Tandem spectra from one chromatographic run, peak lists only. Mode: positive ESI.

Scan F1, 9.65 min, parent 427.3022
Tall: 427.3003
Medium: 153.0254; 171.0105; 235.1046; 257.1772; 315.1202; 324.3291; 425.2829
Short: 119.0884; 182.0586; 325.1367; 337.1530; 387.1802

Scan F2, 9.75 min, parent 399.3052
Tall: 336.2279; 399.3061
Medium: 123.0373; 167.9956; 169.1741; 197.0638; 234.1124; 236.1287; 243.0686; 264.1344; 268.1183; 280.1641; 291.1688; 355.0768; 397.2972; 397.3221

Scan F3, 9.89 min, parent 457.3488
Tall: 457.3491
Medium: 183.0949; 184.0765; 189.0547; 257.0540; 259.0249; 280.1479; 310.1127; 324.1285; 455.2166; 455.2655; 455.3425
Short: 144.0858; 153.0915; 212.0794; 268.0681; 282.0536; 317.1047

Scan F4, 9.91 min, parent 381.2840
Tall: 291.1716; 336.2283; 381.2841
Medium: 126.0900; 151.0575; 176.0578; 178.0810; 181.1068; 206.1205; 222.0581; 224.0871; 225.1618; 234.1110; 236.1256; 292.1732; 293.1910; 337.2221; 338.2268

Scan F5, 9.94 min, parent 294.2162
Tall: 249.1611; 294.2163
Medium: 125.0695; 130.0661; 134.0949; 141.0021; 162.0865; 165.0762; 165.1298; 179.1122; 193.1314; 198.9938; 221.1662; 223.1149; 237.1287; 247.1434; 249.0627; 250.1512

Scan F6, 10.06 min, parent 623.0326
Tall: 477.9869; 540.0067; 558.0151; 623.0340
Medium: 289.9448; 331.9515; 351.9588; 353.9581; 393.9708; 395.9639; 413.9764; 415.9713; 455.9868; 475.9948; 478.9808; 541.0067
Short: 287.9471; 371.9671

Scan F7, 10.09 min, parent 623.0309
Tall: 477.9897; 540.0060; 558.0167; 623.0334
Medium: 289.9462; 290.9272; 331.9539; 351.9623; 393.9697; 413.9764; 415.9731; 455.9842; 457.9834; 475.9950; 478.9855; 541.0090; 559.0231
Short: 287.9443

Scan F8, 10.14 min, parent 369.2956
Tall: 369.2959
Medium: 235.0922; 296.1502; 303.0093; 322.1767; 324.1683; 324.2331; 352.1497
Short: 207.1081; 210.0997; 225.0650; 240.9827; 247.1328; 255.0829; 261.1504; 275.1073; 366.3709; 367.2679

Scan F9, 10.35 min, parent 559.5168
Tall: 559.5179
Medium: 195.0571; 199.1386
Short: 150.1272; 176.0642; 184.0759; 185.0908; 213.1003; 220.0058; 226.1261; 241.0401; 249.0849; 282.2766; 346.0717; 499.2672; 513.2217; 517.2852; 518.2763

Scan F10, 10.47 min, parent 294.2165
Tall: 249.1589; 294.2146
Medium: 125.0683; 137.0746; 146.0940; 165.0660; 193.1314; 221.1593; 222.1652; 237.1203; 247.1166; 247.1443; 248.1604; 250.1627
Short: 151.0903; 191.1257; 254.2863; 292.1976

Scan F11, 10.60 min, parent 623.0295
Tall: 477.9866; 540.0048; 623.0329
Medium: 289.9436; 291.9342; 292.9197; 311.9504; 331.9524; 351.9639; 393.9644; 411.9792; 413.9791; 415.9737; 455.9851; 475.9950; 541.0100; 558.0194
Short: 373.9608

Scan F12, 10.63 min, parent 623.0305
Tall: 477.9914; 540.0045; 558.0170; 623.0339
Medium: 204.9718; 289.9425; 309.9510; 331.9520; 351.9601; 393.9684; 395.9628; 413.9779; 415.9766; 455.9848; 457.9840; 475.9933; 478.9798; 541.0129

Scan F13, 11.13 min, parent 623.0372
Tall: 475.9900; 477.9899; 540.0084; 558.0178; 623.0349
Medium: 269.9391; 282.2766; 287.9497; 289.9431; 290.9242; 332.9313; 349.9662; 351.9512; 393.9778; 413.9799; 415.9762; 455.9817; 541.0052

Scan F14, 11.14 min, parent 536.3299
Tall: 282.2784; 309.1059
Medium: 132.9883; 253.0415; 254.0472; 271.0476; 281.2928; 283.2815; 299.3034; 310.1032; 365.1683; 366.1658; 499.2733
Short: 284.2852; 300.3166; 393.2432; 489.2740; 534.2079

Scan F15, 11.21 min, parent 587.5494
Tall: 587.5442
Medium: 131.0626; 214.9921; 241.0593; 251.0292
Short: 122.0611; 152.0289; 162.0469; 211.0104; 211.1482; 226.1485; 242.9288; 244.1330; 249.0220; 321.1301; 466.1005; 519.2648; 542.2112

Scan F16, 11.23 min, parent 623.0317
Tall: 393.9700; 475.9837; 477.9899; 540.0108; 623.0327
Medium: 270.9789; 287.9541; 331.9541; 349.9570; 351.9551; 403.1907; 413.9743; 414.9720; 415.9716; 416.9671; 455.9875; 558.0156; 559.0165

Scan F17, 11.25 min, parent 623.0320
Tall: 393.9676; 475.9903; 477.9850; 540.0051; 558.0161; 623.0320
Medium: 125.9853; 289.9449; 331.9679; 351.9604; 353.9581; 413.9775; 415.9734; 416.9686; 455.9863; 478.9813; 541.0125; 559.0258

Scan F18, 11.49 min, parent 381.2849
Tall: 234.1118; 291.1682; 336.2249; 337.2312; 381.2837
Medium: 112.0785; 126.0910; 178.0855; 180.1035; 184.9775; 206.1151; 225.1576; 236.1301; 263.1355; 265.1573; 279.1710; 292.1681; 322.2137

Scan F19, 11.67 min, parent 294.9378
Tall: 249.1599
Medium: 121.0295; 125.0720; 131.0105; 154.1584; 158.9653; 164.9906; 169.0045; 203.0113; 216.0010; 221.1645; 222.1347; 222.2208; 248.1499; 250.1702; 293.1619; 293.2092

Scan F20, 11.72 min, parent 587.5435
Tall: 587.5447
Medium: 98.0205; 132.9830; 133.9819; 189.0886; 203.0327; 233.0775; 236.9706; 297.0552; 309.1199; 585.5394
Short: 232.0917; 239.9849; 388.9792

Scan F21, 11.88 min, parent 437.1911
Tall: 437.1905
Medium: 130.0642; 134.9997; 138.1032; 176.9894; 222.0907; 273.9950; 303.1006; 326.0663; 390.1593; 403.2745; 434.3845; 435.2232

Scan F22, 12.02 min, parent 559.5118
Tall: 559.5120
Medium: 135.0002; 258.9686; 327.0901; 332.1150; 501.0916
Short: 196.9918; 235.0307; 248.1170; 263.0602; 404.1974; 427.1616; 437.1905; 467.2003

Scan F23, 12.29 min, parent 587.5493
Tall: 587.5488
Medium: 175.0452; 176.0672; 381.1762
Short: 158.9666; 163.0009; 175.0275; 182.0580; 193.0456; 233.0260; 296.0766; 312.2686

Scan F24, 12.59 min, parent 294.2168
Tall: 221.1610; 249.1587; 250.1599; 294.2143
Medium: 125.0695; 134.0973; 137.0700; 152.1045; 158.9659; 165.0662; 165.0927; 191.1170; 193.1364; 222.1660; 238.1269; 239.1319; 247.1450; 292.1947

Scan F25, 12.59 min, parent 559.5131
Tall: 559.5140
Medium: 134.9997; 168.9593; 175.0340; 210.0474; 285.1030
Short: 179.1101; 193.0090; 200.0501; 354.0740

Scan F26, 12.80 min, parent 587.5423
Tall: 587.5422
Short: 158.0617; 158.1358; 162.0512; 176.0622; 187.0688; 222.1118; 269.0073; 379.1506; 411.1312

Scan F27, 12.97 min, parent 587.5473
Tall: 587.5510
Short: 104.9938; 132.9882; 135.0058; 216.0644; 257.0113; 264.9844; 277.0633; 293.0963; 313.1428; 323.1092; 326.1281; 363.1181; 500.1784; 523.7914

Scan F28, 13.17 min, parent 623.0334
Tall: 477.9883; 540.0049; 558.0144; 623.0308
Medium: 291.9394; 329.9545; 331.9543; 351.9592; 353.9562; 393.9689; 413.9761; 415.9731; 455.9856; 457.9822; 475.9927; 478.9907; 541.0107
Short: 373.9606

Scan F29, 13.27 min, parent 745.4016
Tall: 215.1397; 525.2316; 638.3378
Medium: 167.1147; 186.0753; 186.1193; 229.1546; 300.1551; 308.1925; 411.1851; 412.1869; 526.2301; 593.2855; 594.3419; 622.0367; 639.3347; 645.0160; 705.9792

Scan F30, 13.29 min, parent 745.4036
Tall: 215.1392; 525.2374
Medium: 130.0649; 171.0739; 204.0929; 212.0982; 214.1182; 226.1166; 300.1548; 316.1805; 340.1548; 411.1854; 412.1837; 537.3011; 620.3331; 622.0342; 638.3520; 643.9985

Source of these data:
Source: Staphylococcus aureus
Mass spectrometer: maXis
Preparation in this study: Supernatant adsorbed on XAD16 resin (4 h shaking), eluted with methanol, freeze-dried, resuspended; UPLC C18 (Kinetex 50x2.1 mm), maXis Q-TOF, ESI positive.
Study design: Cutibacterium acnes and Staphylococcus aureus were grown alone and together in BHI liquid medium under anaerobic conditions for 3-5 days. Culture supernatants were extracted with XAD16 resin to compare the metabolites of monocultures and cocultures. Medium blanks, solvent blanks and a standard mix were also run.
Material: culture supernatant XAD16 extract
Method: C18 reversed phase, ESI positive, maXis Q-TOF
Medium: BHI liquid medium
Setting: anaerobic culture
Treatment: monoculture
Strain: JE2
Title: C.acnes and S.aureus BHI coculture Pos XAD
